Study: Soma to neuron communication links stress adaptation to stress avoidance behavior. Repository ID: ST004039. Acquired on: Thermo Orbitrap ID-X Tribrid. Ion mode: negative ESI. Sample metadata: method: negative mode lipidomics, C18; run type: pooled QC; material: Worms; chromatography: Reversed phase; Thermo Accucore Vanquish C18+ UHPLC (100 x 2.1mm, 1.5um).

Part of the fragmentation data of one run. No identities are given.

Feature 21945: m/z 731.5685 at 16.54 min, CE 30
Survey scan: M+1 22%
mass_to_charge <- c(121.0295, 140.0125, 269.2494, 281.2086, 281.2484, 282.2520, 283.2550, 284.2581, 447.3100, 448.3097, 464.3146, 465.3183, 466.3214, 467.3232, 609.5659, 731.5681)
ab <- c(9, 3, 2, 2, 63, 100, 70, 21, 4, 5, 2, 5, 10, 6, 5, 20)

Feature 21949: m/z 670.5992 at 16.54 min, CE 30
mass_to_charge <- c(253.2170, 324.3311, 325.3108, 366.3380, 367.3403, 368.3521, 380.3539, 562.5518, 574.5585, 578.5479, 592.5623, 608.5620, 609.5667, 610.5717, 611.5784)
ab <- c(7, 2, 6, 3, 2, 13, 11, 3, 3, 2, 4, 4, 11, 100, 7)

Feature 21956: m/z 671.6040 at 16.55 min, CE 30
mass_to_charge <- c(253.2177, 254.2213, 324.3301, 325.3134, 326.3156, 367.3409, 368.3512, 369.3564, 380.3532, 381.3579, 563.5460, 575.5587, 579.5525, 593.5623, 609.5620, 610.5742, 611.5771, 612.5794)
ab <- c(8, 5, 2, 6, 6, 4, 10, 13, 9, 8, 3, 6, 2, 3, 6, 14, 100, 5)

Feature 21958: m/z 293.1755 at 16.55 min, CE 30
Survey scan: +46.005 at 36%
mass_to_charge <- c(60.0530, 193.1592, 249.1851, 293.1780)
ab <- c(38, 100, 60, 77)

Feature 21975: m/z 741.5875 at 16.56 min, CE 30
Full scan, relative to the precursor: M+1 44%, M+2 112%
mass_to_charge <- c(279.2328, 280.2357, 281.2486, 282.2527, 293.2496, 462.3345, 478.3294, 480.3444)
ab <- c(100, 6, 64, 3, 5, 4, 5, 12)

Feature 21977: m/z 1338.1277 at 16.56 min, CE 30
mass_to_charge <- c(281.2485, 282.2522, 446.3043, 464.3145, 728.5595, 729.5612)
ab <- c(100, 4, 3, 10, 34, 4)

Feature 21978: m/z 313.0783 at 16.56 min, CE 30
mass_to_charge <- c(59.0140, 74.9907, 91.0219, 297.0477)
ab <- c(4, 6, 100, 4)

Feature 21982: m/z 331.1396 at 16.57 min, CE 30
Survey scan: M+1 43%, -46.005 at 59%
mass_to_charge <- c(54.9902, 59.0138, 143.0705, 271.1193)
ab <- c(14, 100, 14, 23)

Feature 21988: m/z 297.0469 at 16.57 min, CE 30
mass_to_charge <- c(297.0466, 297.2069, 297.2441, 297.2816)
ab <- c(31, 7, 100, 23)

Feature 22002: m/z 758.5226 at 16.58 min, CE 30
mass_to_charge <- c(140.0116, 148.9524, 196.0381, 267.2328, 281.2486, 282.2528, 283.2635, 295.2641, 297.2798, 311.2959, 494.3243)
ab <- c(5, 7, 4, 7, 100, 4, 10, 34, 33, 2, 5)

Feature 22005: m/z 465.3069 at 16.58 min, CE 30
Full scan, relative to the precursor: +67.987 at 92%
mass_to_charge <- c(59.0138, 74.0033, 99.3162, 213.3108, 400.5631, 405.2849)
ab <- c(100, 25, 27, 27, 26, 34)

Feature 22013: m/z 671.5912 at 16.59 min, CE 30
mass_to_charge <- c(160.9168, 189.0156, 253.2176, 254.2211, 297.3038, 326.3162, 367.3400, 368.3515, 369.3545, 380.3537, 381.3571, 563.5524, 575.5663, 593.5640, 609.5639, 610.5704, 611.5754, 612.5822)
ab <- c(3, 2, 6, 2, 2, 3, 4, 6, 5, 4, 7, 3, 4, 3, 7, 18, 100, 3)

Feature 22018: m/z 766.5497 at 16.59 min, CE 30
mass_to_charge <- c(98.9389, 140.0119, 156.9812, 157.0503, 305.2027, 305.2485, 306.2535, 460.3208, 478.3302)
ab <- c(9, 3, 5, 8, 2, 100, 5, 4, 11)

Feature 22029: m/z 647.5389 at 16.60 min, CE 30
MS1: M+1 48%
mass_to_charge <- c(122.4099, 155.0008, 214.8992, 609.5643)
ab <- c(83, 87, 100, 99)

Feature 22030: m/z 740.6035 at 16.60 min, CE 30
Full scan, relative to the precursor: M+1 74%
mass_to_charge <- c(87.0452, 131.0349, 167.1815, 536.1849)
ab <- c(27, 100, 18, 24)

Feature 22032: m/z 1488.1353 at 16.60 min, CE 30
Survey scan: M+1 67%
mass_to_charge <- c(281.2489, 281.2852, 282.2523, 295.2666, 297.2810, 376.3583, 449.7162, 580.7795, 728.5630, 758.5715, 1470.6836)
ab <- c(100, 9, 7, 15, 14, 6, 8, 6, 23, 16, 7)

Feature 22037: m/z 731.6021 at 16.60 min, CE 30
mass_to_charge <- c(121.0296, 140.0121, 281.2084, 281.2485, 282.2520, 283.2549, 284.2579, 448.3067, 465.3174, 466.3208, 467.3236, 609.5688)
ab <- c(7, 2, 2, 64, 100, 64, 19, 4, 5, 7, 7, 4)

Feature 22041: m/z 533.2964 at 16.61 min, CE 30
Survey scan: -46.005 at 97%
mass_to_charge <- c(59.0139, 218.0854, 248.1469, 347.0381)
ab <- c(100, 76, 72, 70)

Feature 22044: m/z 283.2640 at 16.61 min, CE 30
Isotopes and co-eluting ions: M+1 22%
mass_to_charge <- c(83.0504, 283.2642)
ab <- c(1, 100)

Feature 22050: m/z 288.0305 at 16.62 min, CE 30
mass_to_charge <- c(59.0138, 185.9620, 203.9735, 227.9729, 228.9798)
ab <- c(100, 6, 11, 15, 6)

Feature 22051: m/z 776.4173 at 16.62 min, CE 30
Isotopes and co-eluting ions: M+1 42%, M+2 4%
mass_to_charge <- c(294.2212, 535.6273, 615.3848, 660.8220)
ab <- c(74, 77, 94, 100)

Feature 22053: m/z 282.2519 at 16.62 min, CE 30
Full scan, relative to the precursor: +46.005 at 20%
mass_to_charge <- c(87.8813, 99.0489, 160.7603, 282.2514)
ab <- c(6, 5, 6, 100)

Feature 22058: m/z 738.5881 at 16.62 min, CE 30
mass_to_charge <- c(85.0300, 129.0196, 541.4733, 589.8040)
ab <- c(53, 100, 43, 44)

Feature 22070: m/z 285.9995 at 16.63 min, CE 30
mass_to_charge <- c(59.0139, 99.0429)
ab <- c(100, 14)

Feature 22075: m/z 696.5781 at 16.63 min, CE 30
mass_to_charge <- c(87.0089, 100.9330, 233.8281, 461.2193, 484.5480)
ab <- c(100, 65, 53, 52, 54)

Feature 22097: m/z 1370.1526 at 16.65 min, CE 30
mass_to_charge <- c(281.2485, 282.2518, 446.3063, 447.3075, 464.3141, 465.3186, 728.5586, 729.5632)
ab <- c(100, 27, 4, 2, 9, 3, 24, 24)

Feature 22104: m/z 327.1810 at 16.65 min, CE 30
mass_to_charge <- c(59.0137, 113.0605, 254.8162)
ab <- c(100, 85, 68)

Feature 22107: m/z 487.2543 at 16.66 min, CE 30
mass_to_charge <- c(59.0138, 68.9977, 98.9757, 307.3818)
ab <- c(100, 52, 41, 42)

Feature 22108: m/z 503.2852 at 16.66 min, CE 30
mass_to_charge <- c(59.0139, 70.4715, 85.3738, 96.7318, 103.1620, 106.7259, 164.9922, 222.3296, 400.5148)
ab <- c(100, 44, 40, 42, 42, 38, 54, 52, 47)

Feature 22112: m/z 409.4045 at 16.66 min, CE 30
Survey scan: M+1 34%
mass_to_charge <- c(265.0733, 325.8195, 400.2840, 409.4051)
ab <- c(2, 2, 2, 100)

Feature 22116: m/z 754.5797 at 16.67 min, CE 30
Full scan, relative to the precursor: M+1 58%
mass_to_charge <- c(112.9855, 281.2487, 305.2492)
ab <- c(100, 9, 2)

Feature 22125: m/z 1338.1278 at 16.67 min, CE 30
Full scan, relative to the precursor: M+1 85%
mass_to_charge <- c(281.2498, 728.5742, 1091.3073)
ab <- c(100, 59, 40)

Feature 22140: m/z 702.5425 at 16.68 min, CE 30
mass_to_charge <- c(241.2179, 253.2179, 255.2326, 309.3177, 310.3201, 355.3207, 356.3244, 357.3295, 398.3642, 399.3647, 400.3717, 410.3667, 411.3661, 412.3716, 640.5885, 641.5915, 642.5955, 643.6004)
ab <- c(2, 2, 4, 2, 2, 7, 12, 5, 4, 7, 4, 4, 6, 4, 6, 46, 100, 2)

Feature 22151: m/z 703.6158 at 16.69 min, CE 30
mass_to_charge <- c(101.8751, 162.0725, 255.2313, 312.2177, 356.3304, 357.3318, 489.8802, 641.5900, 642.5946, 643.5971, 644.5973)
ab <- c(4, 4, 5, 4, 5, 7, 4, 10, 24, 100, 4)

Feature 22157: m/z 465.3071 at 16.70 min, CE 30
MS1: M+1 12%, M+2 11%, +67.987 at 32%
mass_to_charge <- c(59.0138, 405.2867, 436.9467)
ab <- c(100, 55, 17)

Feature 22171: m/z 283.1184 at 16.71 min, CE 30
mass_to_charge <- c(282.2518, 283.1967, 283.2643)
ab <- c(3, 2, 100)

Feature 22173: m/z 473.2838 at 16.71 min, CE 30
mass_to_charge <- c(59.0139, 61.9883, 79.0961, 83.0364, 91.0446, 175.9520, 377.9050, 473.2809)
ab <- c(22, 6, 7, 6, 8, 7, 7, 100)

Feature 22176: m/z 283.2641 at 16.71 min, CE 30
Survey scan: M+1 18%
mass_to_charge <- c(283.1558, 283.1964, 283.2642, 283.3297, 283.3465)
ab <- c(1, 1, 100, 1, 1)

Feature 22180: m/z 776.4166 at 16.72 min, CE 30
mass_to_charge <- c(131.7464, 140.2486, 156.8619, 227.0669)
ab <- c(100, 100, 95, 100)

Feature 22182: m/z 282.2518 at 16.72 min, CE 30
mass_to_charge <- c(54.1101, 81.3767, 83.0501, 93.7313, 195.2359, 282.2520)
ab <- c(6, 6, 6, 6, 6, 100)

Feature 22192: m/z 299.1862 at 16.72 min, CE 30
mass_to_charge <- c(59.0139, 87.0094, 97.0658, 111.0449, 217.0042, 272.8213, 299.1893)
ab <- c(100, 44, 40, 28, 75, 35, 83)

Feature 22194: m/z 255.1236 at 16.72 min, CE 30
mass_to_charge <- c(77.0523, 255.1226)
ab <- c(39, 100)

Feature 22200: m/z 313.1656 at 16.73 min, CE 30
mass_to_charge <- c(59.0140, 75.9455, 81.9424, 91.0222, 92.0182, 182.0132, 241.9581, 295.2264, 300.9980, 313.1693)
ab <- c(85, 26, 25, 100, 22, 24, 24, 32, 25, 53)

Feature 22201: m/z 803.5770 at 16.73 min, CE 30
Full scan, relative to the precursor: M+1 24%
mass_to_charge <- c(100.9337, 101.9338, 102.9320, 158.9760, 160.9749, 168.0431, 217.9373, 331.3964, 380.9687, 410.7097)
ab <- c(15, 14, 11, 13, 7, 100, 7, 7, 7, 7)

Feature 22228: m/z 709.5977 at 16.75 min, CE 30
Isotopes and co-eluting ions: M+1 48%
mass_to_charge <- c(100.9341, 124.0787, 171.2027, 191.8991, 667.5898, 670.5560, 709.6043)
ab <- c(54, 35, 33, 32, 100, 36, 69)

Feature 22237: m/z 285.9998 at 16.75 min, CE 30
mass_to_charge <- c(58.9686, 59.0139, 267.1964, 278.7166)
ab <- c(21, 100, 26, 23)

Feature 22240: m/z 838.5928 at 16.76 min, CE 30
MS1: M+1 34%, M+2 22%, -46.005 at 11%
mass_to_charge <- c(281.2488, 308.2717, 388.2350, 756.5791)
ab <- c(100, 30, 18, 53)

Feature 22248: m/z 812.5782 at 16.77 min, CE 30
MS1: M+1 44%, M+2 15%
mass_to_charge <- c(281.2487, 282.2519, 448.3199, 466.3304, 730.5762, 731.5796)
ab <- c(100, 5, 4, 9, 27, 3)

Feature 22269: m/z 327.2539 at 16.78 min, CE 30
mass_to_charge <- c(59.0139, 71.3958, 136.0620, 286.6207, 313.6276, 327.2575)
ab <- c(38, 16, 18, 18, 15, 100)

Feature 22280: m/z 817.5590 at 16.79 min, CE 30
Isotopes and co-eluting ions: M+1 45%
mass_to_charge <- c(122.9849, 281.2497, 283.2632, 387.1664, 817.5681)
ab <- c(16, 31, 100, 8, 22)

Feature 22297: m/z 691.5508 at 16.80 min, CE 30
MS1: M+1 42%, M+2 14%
mass_to_charge <- c(94.7876, 106.4315, 115.7683, 118.3672, 120.3185, 278.7931, 300.0144, 531.2445)
ab <- c(86, 86, 81, 94, 89, 92, 100, 93)

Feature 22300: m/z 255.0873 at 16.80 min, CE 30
mass_to_charge <- c(171.8825)
ab <- c(100)

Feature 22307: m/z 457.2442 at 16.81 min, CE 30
mass_to_charge <- c(59.0139, 73.9468, 197.0496, 238.9228, 355.1642)
ab <- c(100, 45, 51, 56, 54)

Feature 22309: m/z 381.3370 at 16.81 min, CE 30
mass_to_charge <- c(78.1857, 95.2706, 100.5084, 333.3456, 381.3367)
ab <- c(18, 18, 18, 21, 100)

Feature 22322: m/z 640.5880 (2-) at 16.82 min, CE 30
mass_to_charge <- c(253.2153, 267.1777, 317.3943, 355.3231, 398.3625, 410.3631, 493.1632, 543.0495, 640.5873)
ab <- c(7, 5, 6, 15, 10, 6, 7, 7, 100)

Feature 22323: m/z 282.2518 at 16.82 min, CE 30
mass_to_charge <- c(55.1232, 55.4366, 64.3144, 70.3542, 127.7766, 153.0167, 239.1674, 247.3331, 282.2517)
ab <- c(9, 9, 11, 7, 8, 9, 8, 8, 100)

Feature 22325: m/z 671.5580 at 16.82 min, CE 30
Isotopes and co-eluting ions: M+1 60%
mass_to_charge <- c(525.5417, 611.5806)
ab <- c(67, 100)

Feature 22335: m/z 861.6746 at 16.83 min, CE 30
mass_to_charge <- c(101.0249, 168.0431, 337.9969, 419.7599, 431.3413, 510.4343, 801.6511)
ab <- c(8, 51, 8, 8, 8, 8, 100)

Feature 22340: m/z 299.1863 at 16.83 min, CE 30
mass_to_charge <- c(59.0138, 59.0825, 87.0085, 120.9117, 299.1894)
ab <- c(100, 34, 43, 34, 97)

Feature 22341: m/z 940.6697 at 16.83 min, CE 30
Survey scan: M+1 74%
mass_to_charge <- c(141.0175, 191.2152, 387.9254, 798.6371)
ab <- c(100, 36, 40, 76)

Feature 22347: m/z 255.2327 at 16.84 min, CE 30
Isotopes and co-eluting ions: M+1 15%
mass_to_charge <- c(255.1220, 255.1971, 255.2324, 255.2592)
ab <- c(1, 11, 100, 2)

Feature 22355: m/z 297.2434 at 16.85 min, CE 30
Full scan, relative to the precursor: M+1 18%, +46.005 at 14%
mass_to_charge <- c(105.0611, 297.2434)
ab <- c(4, 100)

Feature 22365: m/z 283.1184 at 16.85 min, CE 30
mass_to_charge <- c(99.0451)
ab <- c(100)

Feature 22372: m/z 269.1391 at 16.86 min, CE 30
mass_to_charge <- c(57.0346)
ab <- c(100)

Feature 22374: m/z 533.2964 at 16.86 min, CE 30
mass_to_charge <- c(57.2099, 65.3974, 78.2363, 88.5029, 129.4347, 153.5130, 160.9364, 248.3320, 287.0053)
ab <- c(76, 82, 75, 77, 89, 74, 86, 100, 81)

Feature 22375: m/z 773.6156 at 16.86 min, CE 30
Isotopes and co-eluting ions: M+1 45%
mass_to_charge <- c(140.0116, 283.2648, 618.7227, 773.6224)
ab <- c(76, 14, 8, 100)

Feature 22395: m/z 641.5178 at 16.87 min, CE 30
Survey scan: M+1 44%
mass_to_charge <- c(68.9631, 88.8748, 248.2248, 585.1289)
ab <- c(87, 80, 100, 88)

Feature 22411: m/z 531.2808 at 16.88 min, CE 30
mass_to_charge <- c(59.0138, 94.1157, 129.1498, 157.0007, 277.7189)
ab <- c(100, 67, 76, 67, 68)

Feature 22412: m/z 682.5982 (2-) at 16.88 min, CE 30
mass_to_charge <- c(284.2033, 323.3068, 622.5801, 775.1271, 807.9544)
ab <- c(34, 33, 100, 42, 40)

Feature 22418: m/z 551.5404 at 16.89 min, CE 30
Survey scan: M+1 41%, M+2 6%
mass_to_charge <- c(61.9883, 444.7439, 540.9945, 551.5410)
ab <- c(2, 2, 2, 100)

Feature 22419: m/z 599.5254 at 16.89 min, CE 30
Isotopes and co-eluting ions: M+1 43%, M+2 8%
mass_to_charge <- c(94.1654, 105.0256, 160.5727, 165.8407, 172.5641)
ab <- c(100, 76, 71, 78, 86)

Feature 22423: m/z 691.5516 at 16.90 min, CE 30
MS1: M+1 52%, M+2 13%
mass_to_charge <- c(78.8526, 110.6397, 115.0660, 172.6888, 267.9901, 370.9548)
ab <- c(93, 87, 88, 83, 100, 84)

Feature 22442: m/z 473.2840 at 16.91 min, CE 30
mass_to_charge <- c(59.0138, 106.0306, 473.2814)
ab <- c(40, 7, 100)

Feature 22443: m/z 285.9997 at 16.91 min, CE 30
mass_to_charge <- c(59.0138, 109.1210, 165.1478)
ab <- c(100, 22, 21)
